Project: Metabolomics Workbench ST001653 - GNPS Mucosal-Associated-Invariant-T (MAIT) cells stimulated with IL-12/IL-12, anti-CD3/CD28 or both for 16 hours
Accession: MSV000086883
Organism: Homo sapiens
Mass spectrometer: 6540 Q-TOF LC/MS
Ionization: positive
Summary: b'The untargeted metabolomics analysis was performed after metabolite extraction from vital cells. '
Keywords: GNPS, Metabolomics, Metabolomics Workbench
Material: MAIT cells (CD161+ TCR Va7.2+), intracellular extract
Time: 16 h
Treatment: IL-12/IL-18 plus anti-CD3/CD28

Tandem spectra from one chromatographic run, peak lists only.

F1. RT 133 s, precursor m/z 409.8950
132.1016 [132]
164.9281 [75]
176.0643 [999]
176.1150 [34]
176.7937 [36]
177.0485 [46]
260.0980 [137]
277.0220 [135]
280.0869 [68]
394.2546 [118]

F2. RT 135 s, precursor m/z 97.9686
71.0302 [999]
76.6383 [153]

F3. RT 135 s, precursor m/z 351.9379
176.0647 [999]
176.1203 [36]
176.1733 [34]
238.9256 [102]
259.0172 [54]
271.1087 [87]

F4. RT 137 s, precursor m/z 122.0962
60.5100 [126]
77.5431 [49]
107.4821 [34]
116.8094 [97]
122.0978 [999]

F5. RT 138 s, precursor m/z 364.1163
66.0733 [110]
80.9471 [359]
97.8891 [31]
115.0218 [704]
115.1235 [36]
117.0356 [640]
146.0182 [999]
146.0892 [35]
176.0688 [93]
177.9006 [76]
198.1266 [218]
217.0618 [450]
217.7975 [242]
277.8672 [239]
292.8850 [71]
305.0871 [116]

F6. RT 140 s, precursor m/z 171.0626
72.9351 [176]
88.9046 [95]
90.9032 [999]
90.9433 [56]
98.0806 [109]
101.1075 [144]
112.9538 [119]
114.9979 [167]
115.0147 [53]
128.0143 [100]

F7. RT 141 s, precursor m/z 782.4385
80.9477 [999]
82.9427 [229]
83.0854 [195]
138.9060 [423]
196.8643 [177]
256.8145 [457]
261.9282 [112]
316.7725 [274]
372.7338 [209]
430.6838 [254]
477.8086 [269]
546.7350 [190]
546.7597 [81]
608.6149 [89]
668.5214 [112]
703.0607 [122]
726.4775 [258]
726.5322 [92]

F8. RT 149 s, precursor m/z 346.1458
113.1351 [96]
144.9362 [452]
152.0538 [450]
156.0738 [637]
156.1186 [26]
164.9216 [290]
164.9496 [53]
168.9597 [395]
232.2198 [62]
241.0563 [361]
346.1477 [999]

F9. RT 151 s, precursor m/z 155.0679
72.9864 [999]
74.9313 [222]
85.9446 [183]
116.9759 [290]

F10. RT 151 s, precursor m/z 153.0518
67.9360 [831]
67.9767 [41]
72.0792 [999]
72.9355 [997]
72.9617 [56]
94.0750 [89]
135.0898 [746]

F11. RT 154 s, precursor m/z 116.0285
60.9863 [581]
61.0074 [54]
61.0200 [36]
70.0630 [999]
70.0902 [45]
74.9279 [369]
75.0241 [377]
76.0425 [40]

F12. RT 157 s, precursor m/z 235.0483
72.9357 [161]
81.0682 [363]
81.0929 [46]
100.9907 [435]
110.0042 [39]
113.9655 [174]
145.0165 [999]
145.0489 [66]
146.0142 [214]
171.9905 [204]
175.9194 [102]
189.0454 [164]
200.9180 [171]

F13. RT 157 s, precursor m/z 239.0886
111.9861 [656]
124.0731 [744]
124.1287 [53]
147.0918 [999]
150.0910 [986]
150.1325 [53]
157.9300 [389]
169.0495 [327]
186.2305 [152]
214.1391 [744]

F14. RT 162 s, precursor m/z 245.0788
60.0542 [999]
60.0884 [83]
74.0328 [438]
84.0425 [362]
158.0868 [263]
169.9998 [39]
170.0203 [86]
173.9976 [136]
187.9097 [522]
187.9606 [39]
188.9062 [816]
188.9641 [58]

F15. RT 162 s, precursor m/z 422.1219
80.9465 [412]
80.9647 [63]
131.0524 [641]
132.9834 [424]
162.0189 [457]
169.8239 [117]
178.1199 [232]
218.9200 [999]
261.2359 [162]
286.7067 [423]
349.0861 [418]
368.7245 [472]
375.9984 [219]
417.0670 [78]

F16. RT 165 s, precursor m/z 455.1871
80.9474 [904]
112.8965 [601]
122.0721 [533]
134.8285 [252]
153.8124 [170]
209.9066 [132]
210.9043 [999]
243.8071 [88]
274.8171 [561]
293.1321 [126]
302.8252 [549]
307.9988 [836]
344.0609 [534]
357.3262 [120]
383.4341 [86]
392.0183 [263]
453.0674 [391]
455.1916 [568]

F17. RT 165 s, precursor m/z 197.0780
74.9308 [883]
96.9615 [323]
113.9628 [382]
114.0063 [54]
136.9815 [999]
137.0139 [95]
197.0742 [327]

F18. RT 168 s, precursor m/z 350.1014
84.0426 [92]
118.0313 [281]
136.0601 [999]
136.1013 [60]
148.0255 [97]
162.0203 [221]
164.0530 [344]
164.9296 [246]
164.9509 [80]
170.0273 [477]
175.0699 [534]
188.0540 [289]
203.0502 [289]
219.0750 [496]
271.0685 [269]
275.7164 [110]
305.1192 [135]
342.0579 [65]

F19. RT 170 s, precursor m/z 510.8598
83.0370 [97]
261.8596 [165]
280.8385 [999]
332.1956 [425]
364.0792 [759]
413.6982 [512]
413.7394 [51]
414.1631 [428]
414.2363 [43]
423.5140 [281]
432.1278 [341]
432.1781 [52]
432.7148 [641]
473.8780 [130]
510.8600 [818]

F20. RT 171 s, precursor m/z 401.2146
60.0543 [756]
60.0755 [91]
70.0640 [999]
70.0930 [60]
85.0634 [594]
85.1016 [41]
91.1270 [38]
140.0808 [847]
158.9608 [221]
158.9758 [110]
161.0157 [60]
248.1315 [158]
286.1507 [408]
346.9649 [61]
353.1901 [439]
365.9867 [87]
385.1941 [335]
385.2292 [105]

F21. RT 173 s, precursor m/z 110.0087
65.0373 [282]
67.0423 [999]
67.0785 [61]
67.0945 [34]
68.9810 [340]
80.8802 [98]
81.9347 [698]
81.9728 [60]

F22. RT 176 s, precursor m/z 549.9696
136.0612 [999]
136.1078 [50]
137.0643 [131]
158.0370 [147]
232.0778 [215]
299.0448 [135]
299.0797 [45]
299.7037 [37]
378.8916 [133]
380.8897 [32]
416.9258 [89]
417.1201 [38]
452.7205 [56]
497.6887 [36]
513.9628 [50]
531.9702 [36]
532.9650 [167]

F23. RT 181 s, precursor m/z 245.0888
74.0570 [521]
74.9320 [371]
85.0800 [278]
95.9640 [554]
122.0701 [557]
122.1243 [35]
123.0580 [745]
127.0041 [382]
132.0631 [999]
132.0967 [67]
152.1026 [839]
172.8631 [570]
172.8981 [67]
199.0977 [669]

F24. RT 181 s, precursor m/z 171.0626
64.9678 [117]
73.0181 [38]
80.9632 [302]
83.9290 [387]
84.9324 [411]
84.9685 [36]
90.9042 [768]
94.9631 [410]
96.9596 [763]
96.9933 [42]
97.9795 [93]
109.0394 [92]
131.9280 [999]
165.0797 [40]

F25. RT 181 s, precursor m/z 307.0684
76.0207 [72]
86.0337 [262]
141.9563 [412]
151.0475 [999]
175.0217 [544]
228.7549 [133]
249.0830 [690]
249.1481 [41]
260.1745 [89]
270.8177 [497]
270.8885 [40]

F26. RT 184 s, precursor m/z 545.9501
97.0254 [511]
105.9600 [247]
201.0351 [464]
245.0805 [590]
290.7888 [978]
308.7601 [999]
326.8193 [572]
360.8750 [281]
391.3578 [836]
395.9299 [505]
410.8938 [228]
417.1869 [260]
417.7528 [220]
447.9684 [384]
467.8621 [427]
500.3680 [222]
530.7226 [232]
534.9385 [190]

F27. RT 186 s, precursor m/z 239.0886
82.0648 [999]
82.1042 [57]
112.9945 [61]
131.0524 [146]
146.0225 [230]
146.0388 [109]
148.9784 [155]
220.9288 [947]
220.9922 [42]
224.9246 [157]

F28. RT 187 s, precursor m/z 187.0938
67.9331 [402]
70.9412 [683]
72.9366 [647]
72.9691 [30]
84.0804 [999]
84.1199 [61]
84.9571 [188]
86.9157 [51]
97.9632 [240]
99.0361 [553]
100.9546 [837]
101.9614 [64]
103.9531 [401]
181.0685 [144]

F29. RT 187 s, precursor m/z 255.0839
114.9668 [92]
136.9968 [73]
140.1408 [402]
140.1643 [82]
140.9127 [999]
140.9594 [44]
140.9766 [34]
141.1714 [43]
185.9545 [191]
185.9752 [39]
196.1825 [63]
198.9284 [270]
207.9874 [94]
209.2551 [42]

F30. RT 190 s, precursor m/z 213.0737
63.0645 [48]
82.0112 [143]
84.9576 [672]
96.9610 [411]
103.0608 [92]
110.0925 [75]
110.9888 [269]
112.0197 [732]
112.0497 [107]
141.1017 [999]
141.1620 [50]
173.1093 [70]
180.8605 [67]

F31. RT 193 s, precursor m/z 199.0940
62.0588 [260]
70.0644 [126]
86.0943 [144]
96.9622 [237]
102.0903 [999]
104.9571 [275]
113.0090 [31]
116.0552 [103]
120.0773 [49]
129.9158 [114]
129.9292 [33]
136.9159 [45]
148.8694 [55]

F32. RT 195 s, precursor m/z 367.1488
74.0222 [339]
132.0789 [166]
146.0573 [343]
156.0788 [220]
158.0599 [242]
169.0797 [144]
177.0619 [318]
184.0713 [117]
188.0745 [373]
201.1019 [303]
224.0658 [207]
229.0932 [236]
230.0814 [999]
231.0822 [226]
240.0999 [336]
274.1003 [182]
294.1286 [208]
296.0883 [179]

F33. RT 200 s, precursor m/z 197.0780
62.0462 [135]
72.9864 [322]
73.0037 [50]
84.9594 [579]
85.0009 [36]
96.9581 [132]
120.9532 [999]
120.9920 [78]
138.1003 [752]
138.1479 [43]
180.9150 [262]

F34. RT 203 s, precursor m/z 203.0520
74.0591 [673]
76.0736 [298]
82.9964 [37]
84.0794 [510]
84.1107 [40]
84.9604 [472]
85.0265 [999]
85.0610 [52]
85.0835 [359]
118.9185 [196]
131.0046 [84]
178.1942 [37]

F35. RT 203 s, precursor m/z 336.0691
82.9436 [999]
97.0287 [607]
165.0644 [963]
165.1191 [45]
208.0380 [138]
216.1023 [503]
257.0865 [795]
257.1527 [60]
265.8773 [511]
266.1624 [103]
277.0963 [90]
287.8434 [250]
314.9568 [556]
315.0040 [69]
322.0972 [82]

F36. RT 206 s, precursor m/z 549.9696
97.0278 [211]
136.0618 [999]
136.1106 [57]
260.9565 [214]
284.8665 [211]
302.8744 [119]
312.0455 [145]
364.8177 [188]
381.2658 [112]
381.8306 [38]
396.8965 [79]
398.8998 [129]
416.9035 [182]
471.9364 [125]
492.7330 [217]
531.9659 [275]
532.9587 [145]
535.1944 [273]

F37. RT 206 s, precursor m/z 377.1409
76.0200 [396]
76.0694 [22]
80.9468 [75]
84.0429 [237]
84.0616 [53]
103.0196 [491]
103.0462 [30]
142.0334 [105]
156.0426 [40]
231.0836 [78]
231.1031 [26]
237.8584 [109]
274.8524 [264]
303.0952 [236]
304.8624 [142]
320.8235 [118]
368.8594 [78]
377.1414 [999]

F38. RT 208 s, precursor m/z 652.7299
235.9920 [999]
236.0761 [30]
254.1541 [62]
297.0167 [48]
448.6866 [153]
465.8490 [491]
501.8711 [43]
529.6811 [56]
548.0042 [197]
577.6174 [442]
598.7592 [32]
605.1841 [572]
605.2634 [32]
612.8192 [75]
617.8585 [320]
638.3196 [139]

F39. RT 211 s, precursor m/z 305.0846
84.0455 [273]
97.0279 [158]
139.9859 [104]
152.0545 [90]
173.0439 [999]
174.0436 [181]
212.8580 [218]
215.8684 [118]
284.7876 [205]

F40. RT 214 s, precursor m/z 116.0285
60.9868 [93]
72.9359 [208]
75.0018 [999]
75.0383 [48]
78.0452 [203]
86.0185 [468]
86.0515 [36]

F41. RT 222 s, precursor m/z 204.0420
67.9806 [999]
67.9981 [132]
68.0202 [88]
68.9831 [763]
85.0127 [272]
103.9491 [428]
103.9759 [36]
113.8907 [130]
120.0829 [301]
161.0190 [464]
165.9565 [723]
186.0165 [207]

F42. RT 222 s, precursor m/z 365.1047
135.0502 [147]
151.0455 [681]
151.1019 [46]
181.1003 [118]
203.0493 [354]
267.2589 [176]
272.9337 [101]
278.8383 [999]
278.9272 [69]
305.3072 [222]
314.9742 [59]
319.0218 [414]
348.0941 [150]
348.1129 [81]
348.9718 [210]
349.8199 [966]
349.8831 [84]
365.1019 [208]

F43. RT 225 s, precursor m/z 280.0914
110.0579 [444]
122.0697 [402]
136.0594 [631]
152.9043 [213]
160.9009 [375]
168.9505 [139]
177.0978 [999]
184.8980 [287]
184.9587 [31]
206.9151 [456]
221.0149 [757]
225.0681 [52]
232.8781 [220]
233.1751 [47]

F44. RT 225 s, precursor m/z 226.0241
60.0558 [999]
60.0783 [116]
60.0884 [61]
68.9824 [455]
112.9656 [426]
120.9737 [579]
121.0013 [41]
123.0632 [925]
156.0665 [198]
167.0073 [231]
176.0195 [65]
176.0690 [134]
176.8041 [142]
185.0297 [244]

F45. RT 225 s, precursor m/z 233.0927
79.0238 [160]
86.0966 [579]
109.0736 [431]
129.1318 [81]
138.9604 [634]
146.0602 [398]
146.0833 [97]
150.9141 [999]
150.9437 [73]
167.8168 [105]
170.0452 [790]
170.1187 [55]
175.9207 [246]
186.9845 [324]
199.1552 [75]
203.8817 [171]
206.0933 [177]
215.0848 [682]

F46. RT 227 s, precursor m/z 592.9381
97.0281 [504]
136.0608 [999]
152.1643 [119]
177.0638 [168]
178.0764 [102]
194.0630 [212]
330.0583 [442]
354.1461 [152]
396.7331 [179]
417.0592 [138]
455.8402 [96]
462.8720 [226]
497.8574 [141]
509.0334 [100]
516.4754 [114]
560.5687 [101]
560.9122 [330]
569.6082 [152]

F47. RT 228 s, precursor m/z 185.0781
69.8992 [43]
96.9601 [183]
98.9611 [999]
99.0040 [36]
99.9678 [242]
100.0210 [35]
100.9545 [121]
128.9093 [245]
185.0759 [164]

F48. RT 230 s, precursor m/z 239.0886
84.9594 [999]
84.9956 [47]
96.9347 [973]
154.0456 [748]
154.0791 [86]
177.0813 [78]
193.9281 [499]
200.8584 [605]
200.9169 [55]

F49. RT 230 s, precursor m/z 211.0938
70.0648 [999]
70.0994 [62]
84.9601 [91]
104.9586 [105]
119.1409 [67]
122.9678 [659]
123.0038 [34]
139.1718 [107]
140.9545 [83]
152.9781 [489]
153.1051 [92]

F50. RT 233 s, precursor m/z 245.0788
96.9968 [695]
117.9553 [225]
131.0137 [927]
131.0484 [37]
132.8876 [607]
144.9163 [914]
144.9729 [37]
156.9404 [490]
160.8695 [999]
160.8949 [145]
199.2315 [79]

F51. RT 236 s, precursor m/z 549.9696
136.0604 [881]
137.0541 [192]
237.8822 [999]
324.8546 [277]
345.3409 [363]
378.8979 [188]
379.4669 [232]
384.9077 [271]
389.3458 [291]
409.9014 [288]
435.8567 [255]
487.6958 [179]
492.1838 [199]
495.8118 [250]
531.9611 [624]
532.6313 [161]
532.9203 [146]
532.9575 [221]

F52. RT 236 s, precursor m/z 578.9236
136.0614 [999]
136.1093 [31]
152.0534 [77]
167.8799 [84]
231.0707 [147]
384.9146 [86]
433.4742 [63]
447.4779 [72]
465.9773 [149]
475.8896 [151]
496.9997 [110]
543.6149 [58]
560.8851 [178]
560.9107 [238]
561.9085 [167]
562.6848 [42]

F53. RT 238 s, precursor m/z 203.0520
62.9818 [263]
72.0434 [762]
84.0791 [999]
86.0942 [448]
98.9721 [673]
112.1099 [358]
127.8396 [133]
132.1003 [461]
132.1254 [71]
136.0613 [175]
152.9791 [749]

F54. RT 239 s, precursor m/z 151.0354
63.0492 [38]
66.0189 [485]
66.0440 [31]
66.9496 [333]
66.9610 [287]
68.9821 [999]
69.0186 [30]
83.9318 [143]
94.9004 [345]
94.9320 [33]
98.9849 [221]
102.9960 [255]
105.1333 [67]
108.9014 [65]
109.9616 [185]
110.0083 [505]

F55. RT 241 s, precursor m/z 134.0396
60.9857 [955]
61.0062 [84]
68.9442 [378]
68.9796 [32]
70.0275 [512]
70.0636 [35]
74.0645 [77]
75.0020 [264]
88.0377 [355]
88.0569 [76]
91.0529 [345]
92.9002 [999]
92.9999 [56]
102.0110 [248]
118.9186 [255]
122.0814 [332]

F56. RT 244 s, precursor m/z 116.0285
60.9860 [999]
71.9273 [494]
74.9310 [164]
75.0024 [572]
75.0230 [84]
86.0186 [208]
109.1273 [95]

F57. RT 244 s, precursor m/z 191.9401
60.9865 [475]
61.0101 [44]
93.0526 [189]
104.9585 [137]
122.9695 [466]
130.0829 [248]
132.9041 [999]
132.9345 [81]
134.8921 [378]
146.0926 [383]
146.1299 [35]
146.1439 [35]
150.9123 [154]
152.9555 [43]
154.1752 [118]
189.1380 [73]

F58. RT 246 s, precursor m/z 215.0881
94.9594 [101]
96.9349 [463]
102.9257 [461]
102.9525 [68]
155.0677 [503]
155.1140 [35]
162.0900 [999]
162.1507 [56]
178.8688 [577]
178.9104 [53]
180.9075 [599]
180.9361 [76]
186.1111 [556]
196.8966 [223]
208.9248 [619]
208.9854 [34]
212.9769 [370]

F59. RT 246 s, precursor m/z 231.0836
96.8878 [82]
107.0837 [180]
134.1169 [108]
134.1496 [138]
145.1868 [45]
146.0210 [418]
150.9134 [670]
150.9480 [80]
151.0292 [30]
172.9308 [999]
183.2125 [119]
186.8985 [408]
186.9465 [40]
198.9331 [269]
215.0863 [337]
215.1145 [88]

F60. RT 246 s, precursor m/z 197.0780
84.0813 [613]
84.9572 [42]
102.9470 [253]
104.1244 [247]
113.9627 [999]
120.9484 [147]
138.9633 [691]
139.0283 [137]
150.9626 [762]
156.8978 [647]

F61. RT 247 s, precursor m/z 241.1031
71.0685 [999]
78.9829 [295]
84.0425 [311]
84.0680 [45]
92.0218 [873]
146.9736 [303]
172.8586 [528]
181.9149 [480]
190.8483 [340]

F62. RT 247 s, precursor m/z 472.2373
79.8944 [219]
84.0811 [548]
106.1309 [100]
147.9792 [52]
188.8360 [258]
216.9868 [106]
245.1227 [738]
245.2984 [87]
269.2019 [51]
270.1286 [96]
301.8220 [400]
310.7543 [355]
316.3617 [678]
337.1149 [64]
358.0698 [111]
374.8376 [90]
412.7506 [999]
415.7444 [559]

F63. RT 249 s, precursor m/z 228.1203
63.9261 [53]
72.9370 [999]
72.9673 [71]
72.9822 [36]
73.1044 [81]
84.9638 [93]
88.9933 [165]
90.9765 [40]
91.0542 [637]
91.0811 [51]
95.0934 [204]
113.9625 [511]
114.1440 [106]
152.9011 [343]
152.9814 [371]
170.9452 [627]
170.9828 [59]
182.9373 [238]

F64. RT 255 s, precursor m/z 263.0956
84.9596 [563]
114.8583 [40]
120.0537 [266]
151.9204 [143]
202.0330 [143]
210.0952 [648]
210.1275 [130]
222.8574 [428]
233.0828 [999]

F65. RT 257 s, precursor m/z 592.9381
97.1057 [74]
136.0604 [999]
428.0228 [229]
428.8664 [434]
446.3456 [148]
446.8759 [305]
447.8916 [287]
448.3027 [73]
462.8808 [417]
462.9224 [72]
515.6552 [160]
516.6280 [218]
524.7490 [180]
531.6401 [109]
559.3014 [162]
560.9074 [734]
561.9081 [109]
589.1696 [78]

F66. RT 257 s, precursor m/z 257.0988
173.8681 [722]
173.9058 [75]
176.8929 [440]
190.9419 [999]
191.0092 [48]
198.9322 [748]
199.9310 [401]
201.1494 [412]
204.9046 [196]
239.0457 [214]

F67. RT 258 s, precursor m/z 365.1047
96.9248 [302]
97.0266 [291]
97.0545 [36]
125.0296 [92]
125.0433 [199]
160.8932 [507]
243.8735 [999]
243.9266 [80]
243.9618 [56]
288.8629 [305]
292.8169 [80]
306.8614 [284]

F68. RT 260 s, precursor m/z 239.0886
60.9111 [522]
76.0183 [172]
84.9574 [504]
148.9584 [46]
150.8311 [413]
162.8955 [456]
179.1395 [999]
197.0678 [540]

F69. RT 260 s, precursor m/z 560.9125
97.0277 [999]
317.9347 [454]
323.1026 [97]
365.9634 [594]
366.0042 [75]
376.7606 [194]
398.7808 [295]
410.8706 [121]
414.7832 [249]
447.9117 [417]
474.2888 [282]
475.1992 [75]
482.4619 [153]
507.5532 [81]
517.7147 [247]
526.4827 [92]
547.5264 [423]
560.9042 [668]

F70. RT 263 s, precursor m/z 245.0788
70.0645 [555]
76.9288 [340]
98.0220 [769]
146.1142 [253]
146.1317 [64]
157.8956 [243]
157.9174 [43]
165.9779 [345]
166.0856 [999]
166.1209 [144]
166.1483 [75]
172.8591 [301]
187.9080 [200]
228.8035 [94]
229.2869 [130]

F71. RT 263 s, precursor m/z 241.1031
72.9374 [480]
76.9261 [346]
85.0518 [434]
118.9207 [78]
135.9798 [176]
137.0586 [355]
137.0826 [57]
140.1214 [67]
158.1181 [167]
167.0012 [824]
176.8911 [999]
176.9568 [45]
222.9168 [610]
223.0867 [345]
223.1023 [351]
241.1044 [377]

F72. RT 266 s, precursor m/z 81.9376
73.9384 [656]
73.9816 [29]
81.9375 [999]

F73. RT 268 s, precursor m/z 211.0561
60.0588 [154]
105.0263 [99]
123.9682 [999]
124.0318 [31]
138.9604 [254]
150.9618 [421]
152.9776 [897]
153.0375 [49]
184.1363 [66]

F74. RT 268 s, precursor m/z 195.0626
68.9345 [999]
68.9611 [124]
113.9382 [690]
113.9692 [62]
136.8993 [100]
137.0905 [37]
151.1147 [45]
156.0647 [228]
160.8978 [504]
160.9502 [32]
178.0607 [609]
